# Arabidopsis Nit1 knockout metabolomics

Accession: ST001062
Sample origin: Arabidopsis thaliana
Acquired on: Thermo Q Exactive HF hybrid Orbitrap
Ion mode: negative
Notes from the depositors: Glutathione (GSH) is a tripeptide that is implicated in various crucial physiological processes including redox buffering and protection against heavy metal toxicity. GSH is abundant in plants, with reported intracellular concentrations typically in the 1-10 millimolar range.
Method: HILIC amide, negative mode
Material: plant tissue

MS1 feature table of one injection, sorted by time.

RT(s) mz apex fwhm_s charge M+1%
570 282.0654 2.8e5 2 1 23
570 334.1258 3.9e5 3 - -
571 151.0060 5.2e5 3 - -
572 91.0024 2.0e6 3 - -
572 247.0571 2.9e5 3 - -
572 115.0025 2.9e6 8 1 4
572 166.0429 2.4e6 6 - -
572 147.0289 1.8e6 5 1 5
572 134.0165 1.7e6 9 - -
572 209.0663 1.6e6 4 1 9
572 135.0288 1.3e6 6 - -
572 163.0604 1.1e6 2 - -
572 135.0479 8.6e5 4 - -
572 207.0506 8.6e5 9 - -
572 275.0412 8.4e5 11 1 13
572 101.0232 8.1e5 5 - -
572 237.0614 6.9e5 8 - -
572 159.9644 6.8e5 10 - -
572 294.0833 6.7e5 5 1 12
572 89.0231 6.5e5 7 - -
572 188.0558 6.3e5 3 - -
572 167.0437 6.3e5 3 - -
572 194.9459 6.2e5 7 - -
572 105.0181 6.1e5 3 - -
572 250.0181 5.5e5 6 - -
572 299.0958 5.4e5 7 - -
572 271.1050 5.2e5 4 - -
572 175.0240 5.2e5 8 - -
572 173.0083 5.2e5 4 1 4
572 217.9915 4.8e5 8 - -
572 154.9976 4.1e5 2 - -
572 129.0183 4.1e5 8 - -
572 181.9465 4.1e5 12 - -
572 87.0074 3.7e5 9 - -
572 293.0992 3.7e5 6 1 11
572 111.0076 3.7e5 15 - -
572 176.9351 3.7e5 8 - -
572 158.0450 3.5e5 3 - -
572 165.0774 3.4e5 2 - -
572 165.0314 3.4e5 3 - -
572 71.0125 3.3e5 8 - -
572 174.0400 3.2e5 4 - -
572 217.0075 2.5e5 7 - -
572 165.0332 2.5e5 2 1 12
572 175.0605 2.4e5 3 - -
572 307.1150 2.4e5 6 - -
572 195.1005 2.3e5 4 - -
572 91.0025 1.7e6 3 - -
572 112.9845 5.3e5 5 - -
572 146.0448 4.4e5 4 - -
572 199.0694 3.1e5 4 - -
572 165.0478 2.7e5 6 - -
572 165.0796 2.6e5 3 - -
572 165.0461 2.5e5 3 - -
572 165.0019 2.5e5 6 - -
572 318.0162 2.5e5 2 - -
573 258.0385 2.3e6 2 1 7
573 351.1412 2.8e5 2 - -
574 259.0226 2.3e6 5 1 7
574 356.9999 3.3e5 5 - -
575 254.0155 3.2e5 10 1 5
576 202.1193 4.0e5 3 - -
576 289.0333 9.9e5 3 1 7
576 101.0232 7.7e5 11 - -
576 223.0457 5.3e5 16 1 8
576 260.0889 5.2e5 4 1 13
576 459.1360 5.0e5 2 1 22
577 422.0881 8.3e5 2 1 21
578 151.0061 5.3e5 3 - -
579 404.1049 3.1e6 3 1 15
579 387.1148 1.3e6 3 1 17
579 341.1092 4.8e5 3 1 14
579 439.0868 4.2e5 3 1 14
580 112.9845 5.7e5 7 - -
580 342.0879 2.8e5 3 - -
581 662.1034 3.8e5 2 1 28
581 540.0544 2.4e5 2 1 14
581 305.0451 1.0e6 20 1 10
581 151.0061 5.5e5 5 - -
581 325.0779 2.5e5 3 - -
581 246.0732 2.4e5 2 - -
582 192.0225 5.3e5 22 - -
582 78.9577 3.2e5 5 - -
582 96.9589 2.7e5 13 - -
583 221.0300 2.3e6 12 - -
583 519.0527 1.6e6 2 1 16
583 355.0886 1.2e6 5 1 14
583 135.0288 8.2e5 10 - -
583 357.0000 8.2e5 4 1 8
583 129.0183 5.6e5 13 - -
583 335.1575 5.2e5 7 1 15
583 322.0183 5.0e5 4 1 8
583 203.0193 4.0e5 12 - -
583 344.0003 3.3e5 4 - -
583 615.1190 3.1e5 3 1 18
583 301.0203 2.8e5 20 - -
584 500.1021 3.7e5 2 1 22
584 78.9577 3.1e5 9 - -
585 593.0899 7.3e5 2 1 18
585 302.1472 2.9e5 2 - -
585 667.1270 1.4e6 2 1 17
585 231.9315 4.3e5 24 - -
585 319.0308 3.6e5 23 1 12
585 83.2645 3.4e5 2 - -
585 96.9589 3.2e5 5 - -
586 447.0041 4.2e5 2 - -
586 334.9750 4.1e5 2 - -
586 418.0371 2.8e5 3 1 6
586 114.9319 7.9e5 1 - -
587 128.0342 2.0e6 30 - -
587 96.9684 1.8e6 3 - -
587 101.0232 7.9e5 12 - -
587 115.0025 1.0e6 6 1 5
587 132.0292 9.0e5 8 - -
587 89.0232 3.2e5 11 - -
588 217.9915 2.3e5 5 - -
588 269.0547 1.4e6 4 1 7
588 96.9589 5.5e5 3 - -
590 606.0755 5.2e5 2 1 21
590 261.0730 4.9e5 13 - -
590 260.1254 4.2e5 2 1 9
591 146.9650 2.3e6 5 - -
591 209.0299 1.1e6 6 1 7
591 181.9465 3.4e5 5 - -
591 289.1157 6.1e5 2 - -
591 302.1360 2.5e5 7 1 14
592 318.9978 1.6e6 2 - -
592 112.9361 5.9e5 2 - -
592 91.0024 1.9e6 4 - -
593 195.9264 3.8e6 3 - -
593 97.9582 3.1e6 3 - -
593 259.8396 6.4e5 3 - -
593 79.9560 6.1e5 3 - -
593 198.9182 5.0e5 3 - -
593 198.9268 4.7e5 3 - -
593 218.9050 4.4e5 6 - -
593 178.9119 2.9e5 3 - -
594 314.8770 6.0e5 5 - -
594 96.6968 3.3e5 3 - -
594 330.8419 3.3e5 5 - -
594 95.8028 3.1e5 3 - -
594 369.0393 2.3e5 3 - -
595 96.9751 1.2e6 3 - -
595 232.8832 6.3e5 6 - -
595 97.2215 2.9e5 4 - -
595 195.6780 2.4e5 2 - -
595 96.9679 6.9e5 3 - -
595 194.9741 6.5e5 2 - -
596 336.8591 6.8e5 5 - -
596 91.0024 2.1e6 253 - -
596 96.9680 8.7e5 1 - -
597 195.0504 8.0e5 3 - -
597 149.0446 7.6e5 2 - -
597 115.0025 5.1e5 3 - -
597 209.0300 4.2e5 3 - -
597 147.0289 3.5e5 4 - -
597 179.0554 2.5e5 4 - -
597 181.9371 2.5e5 2 - -
597 184.9850 2.4e5 2 - -
597 231.9314 2.3e5 3 - -
597 191.0192 2.5e6 2 1 5
597 318.9978 1.8e6 2 - -
597 221.0300 6.2e5 3 - -
597 314.8648 4.2e5 2 - -
597 305.0451 2.9e5 2 - -
598 565.0486 1.6e6 3 1 19
598 96.9684 1.0e6 10 - -
598 243.8993 4.4e5 2 - -
598 114.9876 2.3e6 2 1 3
598 159.9782 1.9e6 1 - -
598 214.8796 3.6e5 2 - -
598 241.8989 3.1e5 2 - -
599 101.0232 7.5e5 4 - -
599 418.0434 3.7e5 4 1 18
599 100.9324 3.7e5 8 - -
599 165.9391 3.5e5 5 1 18
599 148.9681 3.1e5 5 1 18
599 259.0226 2.3e5 3 - -
600 130.9826 2.1e6 4 1 2
600 308.9366 1.8e6 5 - -
600 386.9397 6.0e5 4 - -
600 279.9205 4.5e5 4 1 26
600 116.9851 4.3e5 4 - -
600 115.9884 3.7e5 4 1 6
600 262.9303 3.1e5 3 1 21
600 131.9834 3.0e5 4 - -
600 388.9371 2.8e5 4 1 27
600 387.9410 2.7e5 4 - -
600 302.1360 1.5e6 3 1 14
600 324.1053 2.5e5 4 - -
601 307.9404 1.8e6 5 - -
601 194.9624 2.9e5 5 - -
601 281.9177 2.5e5 5 1 21
601 309.9376 2.4e5 5 - -
601 182.9294 9.7e5 7 1 14
601 323.9296 3.1e5 3 1 24
601 224.9085 2.4e5 7 - -
604 213.8827 4.0e5 4 - -
604 187.8604 6.4e5 4 - -
604 240.9020 5.7e5 4 - -
604 189.8575 4.1e5 4 - -
606 165.0396 2.5e6 12 1 5
606 611.1457 1.1e6 2 1 26
606 195.0505 8.2e5 12 1 8
606 254.0155 3.9e5 21 - -
606 132.0292 3.4e5 6 - -
606 275.0412 2.8e5 3 1 16
607 96.9684 8.3e5 2 - -
608 96.9589 1.1e6 2 - -
609 112.9846 5.2e5 2 - -
612 96.9684 8.5e5 6 - -
613 133.0132 2.3e6 12 - -
613 245.8948 4.4e5 11 - -
613 149.0446 3.5e5 13 1 7
613 132.0292 2.9e5 3 - -
615 128.0342 1.9e6 38 - -
615 243.8993 1.1e6 11 - -
615 184.9850 3.0e5 14 - -
616 96.9684 8.0e5 5 - -
616 191.0192 7.8e5 13 - -
617 112.9845 5.7e5 28 1 3
619 133.0132 4.6e5 6 - -
622 338.8946 4.0e5 17 - -
622 178.9483 2.8e5 16 - -
622 321.9044 6.2e5 13 1 4
622 208.9361 1.6e6 13 - -
623 304.9143 8.2e5 13 - -
623 146.9609 3.8e5 12 - -
623 197.8893 3.0e5 28 - -
624 191.9457 1.1e6 42 - -
624 175.9587 4.5e5 16 - -
625 133.0132 3.0e5 3 - -
627 168.8863 4.1e5 17 - -
628 101.0232 8.2e5 36 - -
629 133.0132 3.0e5 3 - -
629 160.8412 3.7e5 34 - -
633 170.8325 5.1e5 27 1 6
633 213.8828 5.1e5 30 - -
633 162.8382 3.8e5 31 - -
633 133.0132 3.8e5 9 - -
633 168.8355 3.3e5 28 - -
636 187.8604 3.2e6 151 - -
636 189.8575 2.1e6 150 1 3
636 240.9020 9.2e5 67 - -
636 141.8671 3.4e5 13 - -
636 172.8294 2.7e5 27 - -
638 112.9845 4.7e5 1 - -
640 101.0232 7.4e5 2 - -
640 133.0132 4.2e5 3 - -
640 141.8671 3.2e5 7 - -
640 191.8545 3.0e5 145 - -
640 215.8804 2.5e5 141 - -
645 197.8517 1.4e6 58 1 7
645 195.8547 1.2e6 63 - -
645 141.8670 3.1e5 26 - -
645 201.8474 2.8e5 53 - -
646 133.0132 4.5e5 5 - -
650 133.0132 5.0e5 4 - -
652 112.9845 5.7e5 31 - -
652 161.0447 2.6e5 152 - -
652 132.8668 2.4e5 11 - -
654 133.0132 6.0e5 4 - -
654 122.8929 2.4e5 26 - -
654 132.8668 2.6e5 3 - -
655 96.9685 5.4e5 3 - -
657 224.9085 5.7e5 127 - -
660 191.0191 1.7e6 137 1 7
660 133.0132 7.4e5 19 1 5
667 128.0342 1.8e6 50 - -
667 222.8739 5.0e5 80 - -
667 132.8668 2.7e5 15 - -
668 170.8833 4.0e5 40 - -
668 96.9685 5.3e5 2 - -
668 224.8709 4.2e5 83 - -
672 141.8670 2.6e5 12 - -
676 96.9684 5.3e5 4 - -
676 133.0132 4.8e5 5 - -
676 112.9845 5.7e5 15 - -
682 132.8668 3.0e5 14 - -
684 101.0232 8.3e5 75 - -
684 133.0132 4.8e5 7 - -
684 103.9188 3.1e5 9 - -
689 112.9845 6.5e5 8 - -
689 133.0132 4.1e5 4 - -
692 133.0132 4.3e5 2 - -
693 103.9188 3.0e5 9 - -
695 190.9279 5.5e5 99 - -
696 133.0132 4.2e5 5 - -
696 154.9733 2.9e5 18 - -
697 146.9377 4.8e5 25 - -
700 178.9771 7.1e5 35 - -
700 206.9723 5.0e5 35 - -
700 154.9733 3.6e5 4 - -
700 146.9376 4.2e5 4 - -
701 133.0132 4.4e5 5 - -
702 180.9728 9.8e5 38 - -
703 103.9188 3.3e5 11 - -
703 152.9776 2.4e5 35 - -
703 239.9036 1.3e6 89 - -
706 242.8995 4.1e5 85 - -
707 170.8833 5.3e5 85 1 4
707 213.9162 3.0e5 88 - -
707 216.8766 3.5e6 126 - -
707 195.9055 2.9e6 87 - -
707 168.8862 1.5e6 124 - -
707 212.8843 7.3e5 122 - -
707 133.0132 4.5e5 6 - -
707 146.9377 4.3e5 35 - -
707 122.8929 3.4e5 56 - -
707 186.8970 3.3e5 115 - -
707 60.4744 2.3e5 87 - -
708 96.9686 3.5e5 2 - -
712 133.0132 4.7e5 3 - -
712 96.9684 4.3e5 3 - -
712 103.9188 3.1e5 26 - -
712 132.8668 3.0e5 17 - -
715 133.0132 4.6e5 4 - -
715 122.8929 3.1e5 53 - -
715 101.0233 6.7e5 3 - -
720 132.8668 3.2e5 3 - -
721 141.8670 2.9e5 44 - -
722 132.8668 3.3e5 8 - -
723 96.9684 3.7e5 2 - -
727 96.9684 3.9e5 6 - -
729 133.0132 5.5e5 14 - -
731 96.9684 3.1e5 4 - -
732 132.8668 2.8e5 4 - -
733 133.0132 5.3e5 2 - -
733 141.8670 2.7e5 16 - -
735 132.8668 2.8e5 5 - -
737 133.0132 5.8e5 4 - -
738 96.9684 3.6e5 10 - -
741 112.9846 5.4e5 5 - -
743 96.9684 3.3e5 3 - -
746 96.9684 3.0e5 3 - -
748 96.9684 2.9e5 6 - -
753 96.9684 2.8e5 2 - -
753 133.0132 6.2e5 2 - -
754 112.9846 5.1e5 2 - -
755 128.0342 1.9e6 11 - -
757 96.9684 2.8e5 5 - -
760 112.9845 5.8e5 3 - -
761 96.9684 2.7e5 5 - -
762 112.9845 5.6e5 4 - -
765 96.9684 2.4e5 11 - -
770 133.0132 6.7e5 4 - -
771 168.8862 7.1e5 4 - -
773 168.8862 6.6e5 3 - -
777 168.8862 6.2e5 16 - -
777 132.8668 2.3e5 7 - -
778 112.9845 5.3e5 5 - -
783 133.0132 6.6e5 35 - -
786 112.9846 4.5e5 2 - -
799 101.0232 5.4e5 23 - -
800 243.8990 1.3e6 211 - -
802 245.8948 5.0e5 209 - -
802 112.9846 4.6e5 3 - -
807 112.9846 4.3e5 2 - -
809 112.9846 4.2e5 1 - -
816 162.9390 7.1e5 52 - -
816 417.8731 3.1e5 77 - -
816 100.9324 2.4e5 11 - -
817 231.9433 1.4e6 102 - -
817 401.8990 4.2e5 81 - -
817 128.0342 1.9e6 10 - -
818 133.0132 5.4e5 15 - -
819 100.9324 2.6e5 4 - -
819 316.9212 6.7e5 99 - -
819 332.8954 2.8e5 75 - -
820 112.9844 4.4e5 2 - -
822 100.9324 2.5e5 1 - -
824 112.9844 4.3e5 4 - -
825 100.9324 2.8e5 3 - -
826 119.9458 2.4e5 2 - -
828 112.9844 4.3e5 6 - -
828 119.9458 2.4e5 3 - -
833 112.9845 3.9e5 3 - -
833 119.9458 2.6e5 2 - -
834 100.9324 3.5e5 1 - -
835 116.9274 2.6e5 10 - -
835 112.9845 3.8e5 3 - -
837 133.0132 4.4e5 17 - -
837 100.9324 3.8e5 4 - -
838 119.9458 2.4e5 3 - -
839 128.0342 1.9e6 13 - -
839 101.0232 4.5e5 11 - -
840 112.9846 3.5e5 3 - -
843 100.9324 4.4e5 1 - -
844 119.9458 2.9e5 8 - -
846 162.9390 9.9e5 65 - -
847 119.9458 2.5e5 2 - -
847 100.9324 5.2e5 4 - -
852 128.0342 2.0e6 4 - -
852 116.9274 3.2e5 15 - -
852 119.9458 3.0e5 4 - -
853 112.9846 3.4e5 2 - -
853 161.9127 2.5e5 20 - -
854 128.0342 1.9e6 2 - -
854 133.0132 3.9e5 3 - -
855 112.9846 3.5e5 2 - -
